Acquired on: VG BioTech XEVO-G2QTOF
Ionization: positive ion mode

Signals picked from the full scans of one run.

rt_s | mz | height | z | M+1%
531 | 149.927 | 1.8e2 | - | -
531 | 435.254 | 1.7e2 | - | -
531 | 532.334 | 1.8e2 | - | -
531 | 195.993 | 1.4e2 | - | -
532 | 279.233 | 2.7e2 | - | -
532 | 494.323 | 1.7e2 | - | -
532 | 85.074 | 1.3e2 | - | -
532 | 158.961 | 3.0e2 | - | -
532 | 139.993 | 1.4e2 | - | -
533 | 112.519 | 2.0e2 | - | -
533 | 131.534 | 1.6e2 | - | -
533 | 186.980 | 2.8e2 | - | -
533 | 469.250 | 1.4e2 | - | -
533 | 224.163 | 2.4e2 | - | -
534 | 199.167 | 1.5e2 | - | -
534 | 295.229 | 1.3e2 | - | -
534 | 176.090 | 1.3e2 | - | -
534 | 182.961 | 1.4e2 | - | -
534 | 279.227 | 3.0e2 | - | -
534 | 128.107 | 1.4e2 | - | -
534 | 111.522 | 3.2e2 | - | -
534 | 135.083 | 1.6e2 | - | -
535 | 140.995 | 2.0e2 | - | -
535 | 156.992 | 1.8e2 | - | -
535 | 297.239 | 1.7e2 | - | -
535 | 277.221 | 3.4e2 | - | -
535 | 439.289 | 2.2e2 | 1 | 38
535 | 952.502 | 1.3e2 | - | -
535 | 295.225 | 1.3e2 | - | -
535 | 265.155 | 1.5e2 | - | -
536 | 518.328 | 1.4e2 | - | -
536 | 139.987 | 5.6e2 | - | -
536 | 151.033 | 1.9e2 | - | -
536 | 130.006 | 1.7e2 | - | -
536 | 190.956 | 1.6e2 | - | -
536 | 131.532 | 1.4e2 | - | -
536 | 277.216 | 5.3e2 | - | -
536 | 158.960 | 2.6e2 | - | -
536 | 188.960 | 2.4e2 | - | -
537 | 186.982 | 2.8e2 | - | -
537 | 293.209 | 1.8e2 | - | -
537 | 251.139 | 1.7e2 | - | -
537 | 156.988 | 1.6e2 | - | -
537 | 532.334 | 1.4e2 | - | -
537 | 945.363 | 1.3e2 | - | -
537 | 223.985 | 1.8e2 | - | -
537 | 94.044 | 1.4e2 | - | -
539 | 279.230 | 3.8e2 | - | -
539 | 368.159 | 3.1e2 | - | -
539 | 297.251 | 1.4e2 | - | -
539 | 224.166 | 2.3e2 | - | -
539 | 263.233 | 2.1e2 | - | -
539 | 188.954 | 1.5e2 | - | -
539 | 158.003 | 2.7e2 | - | -
539 | 130.050 | 2.0e2 | - | -
539 | 190.958 | 1.6e2 | - | -
540 | 90.505 | 4.3e2 | - | -
540 | 382.197 | 4.1e2 | - | -
540 | 131.528 | 1.3e2 | - | -
540 | 169.085 | 3.1e2 | - | -
540 | 163.039 | 2.0e2 | - | -
540 | 147.934 | 1.5e2 | - | -
540 | 188.958 | 1.3e2 | - | -
540 | 91.503 | 2.1e2 | - | -
540 | 223.990 | 1.8e2 | - | -
540 | 369.158 | 1.4e2 | - | -
541 | 140.995 | 2.4e2 | - | -
541 | 469.252 | 2.1e2 | - | -
541 | 382.696 | 2.0e2 | - | -
541 | 553.331 | 2.0e2 | - | -
541 | 435.254 | 5.0e2 | - | -
541 | 102.033 | 1.9e2 | - | -
541 | 470.292 | 3.7e2 | 1 | 39
541 | 417.240 | 2.9e2 | - | -
541 | 470.258 | 1.4e2 | - | -
541 | 469.261 | 2.6e2 | - | -
541 | 130.048 | 2.2e2 | - | -
541 | 553.318 | 1.9e2 | - | -
542 | 267.175 | 4.6e2 | - | -
542 | 451.245 | 2.1e2 | - | -
542 | 492.222 | 1.6e2 | 1 | 48
542 | 451.238 | 1.4e2 | - | -
542 | 491.212 | 3.3e2 | - | -
542 | 453.266 | 1.3e2 | - | -
542 | 498.322 | 6.3e2 | 1 | 45
542 | 149.929 | 2.1e2 | - | -
542 | 335.198 | 1.7e2 | - | -
542 | 484.303 | 1.5e2 | - | -
542 | 213.186 | 1.3e2 | - | -
543 | 141.981 | 1.8e2 | - | -
543 | 498.303 | 1.7e2 | - | -
543 | 436.251 | 1.8e2 | - | -
544 | 111.520 | 5.1e2 | - | -
544 | 113.016 | 2.2e2 | - | -
544 | 135.080 | 2.6e2 | - | -
544 | 156.989 | 1.4e2 | - | -
544 | 284.328 | 4.3e2 | - | -
545 | 532.321 | 1.4e2 | - | -
545 | 112.519 | 2.3e2 | - | -
545 | 667.285 | 1.3e2 | - | -
547 | 140.995 | 2.0e2 | - | -
549 | 558.297 | 6.8e2 | 1 | 40
549 | 184.072 | 6.6e2 | - | -
549 | 240.097 | 6.5e2 | - | -
549 | 288.631 | 5.6e2 | 2 | 39
549 | 549.303 | 3.4e2 | - | -
549 | 502.329 | 2.9e2 | - | -
549 | 453.252 | 2.5e2 | - | -
549 | 1041.691 | 1.8e2 | - | -
549 | 412.200 | 4.4e2 | - | -
549 | 412.217 | 3.8e2 | - | -
549 | 289.630 | 3.6e2 | - | -
549 | 279.647 | 2.6e2 | - | -
550 | 546.281 | 1.9e2 | - | -
550 | 111.523 | 1.7e2 | - | -
551 | 279.231 | 6.1e2 | - | -
551 | 269.149 | 5.6e2 | - | -
551 | 546.798 | 3.6e2 | - | -
551 | 141.984 | 1.5e2 | - | -
552 | 286.123 | 7.8e2 | 2 | 33
552 | 537.301 | 5.0e2 | - | -
552 | 355.282 | 3.6e2 | - | -
552 | 163.147 | 2.5e2 | - | -
552 | 287.124 | 2.3e2 | - | -
552 | 431.321 | 1.3e2 | - | -
553 | 560.379 | 8.1e2 | - | -
553 | 515.329 | 5.5e2 | - | -
553 | 269.178 | 2.8e2 | - | -
553 | 309.205 | 2.6e2 | - | -
553 | 113.018 | 2.4e2 | - | -
553 | 135.077 | 1.6e2 | - | -
553 | 163.036 | 1.4e2 | - | -
553 | 229.145 | 2.2e2 | - | -
553 | 280.233 | 2.2e2 | - | -
553 | 263.233 | 1.5e2 | - | -
553 | 525.225 | 1.3e2 | - | -
554 | 469.256 | 1.7e2 | - | -
554 | 251.138 | 1.5e2 | - | -
556 | 281.247 | 2.2e2 | - | -
556 | 255.225 | 1.3e2 | - | -
557 | 186.981 | 2.3e2 | - | -
557 | 130.049 | 2.0e2 | - | -
557 | 158.963 | 1.7e2 | - | -
557 | 293.212 | 1.6e2 | - | -
558 | 110.019 | 1.6e2 | - | -
558 | 169.084 | 2.5e2 | - | -
558 | 275.199 | 2.3e2 | - | -
558 | 255.236 | 1.3e2 | - | -
558 | 281.243 | 1.7e2 | - | -
559 | 508.338 | 2.5e2 | - | -
559 | 288.635 | 1.6e2 | - | -
559 | 149.932 | 1.4e2 | - | -
559 | 452.237 | 1.7e2 | - | -
559 | 176.091 | 1.4e2 | - | -
559 | 381.083 | 1.3e2 | - | -
560 | 163.038 | 2.5e2 | - | -
560 | 251.138 | 2.1e2 | - | -
560 | 158.959 | 1.5e2 | - | -
560 | 297.243 | 1.4e2 | - | -
560 | 101.070 | 1.4e2 | - | -
560 | 326.377 | 3.5e2 | - | -
560 | 478.283 | 2.7e2 | - | -
560 | 522.353 | 2.6e2 | - | -
560 | 112.522 | 1.8e2 | - | -
560 | 91.502 | 1.7e2 | - | -
561 | 190.955 | 1.6e2 | - | -
561 | 156.988 | 1.5e2 | - | -
561 | 188.956 | 1.5e2 | - | -
561 | 91.505 | 2.3e2 | - | -
561 | 158.963 | 1.5e2 | - | -
561 | 148.060 | 1.4e2 | - | -
562 | 223.988 | 2.3e2 | - | -
562 | 224.165 | 2.6e2 | - | -
562 | 522.345 | 1.9e2 | - | -
563 | 255.229 | 2.3e2 | - | -
563 | 112.517 | 2.7e2 | - | -
563 | 532.348 | 1.4e2 | - | -
564 | 139.987 | 4.3e2 | - | -
564 | 261.222 | 1.7e2 | - | -
564 | 188.960 | 1.5e2 | - | -
564 | 131.533 | 1.8e2 | - | -
565 | 169.975 | 1.6e2 | - | -
565 | 335.194 | 1.3e2 | - | -
566 | 110.020 | 3.7e2 | - | -
566 | 623.257 | 1.3e2 | - | -
566 | 239.235 | 1.3e2 | - | -
566 | 313.272 | 3.8e2 | - | -
566 | 186.977 | 2.6e2 | - | -
566 | 311.261 | 2.3e2 | - | -
566 | 158.000 | 1.4e2 | - | -
566 | 148.062 | 1.5e2 | - | -
566 | 280.234 | 1.3e2 | - | -
566 | 279.229 | 2.0e2 | - | -
566 | 90.510 | 1.2e2 | - | -
567 | 190.954 | 1.6e2 | - | -
567 | 653.260 | 3.0e2 | - | -
567 | 356.157 | 2.5e2 | - | -
567 | 131.531 | 2.4e2 | - | -
567 | 223.992 | 1.8e2 | - | -
567 | 311.250 | 1.7e2 | - | -
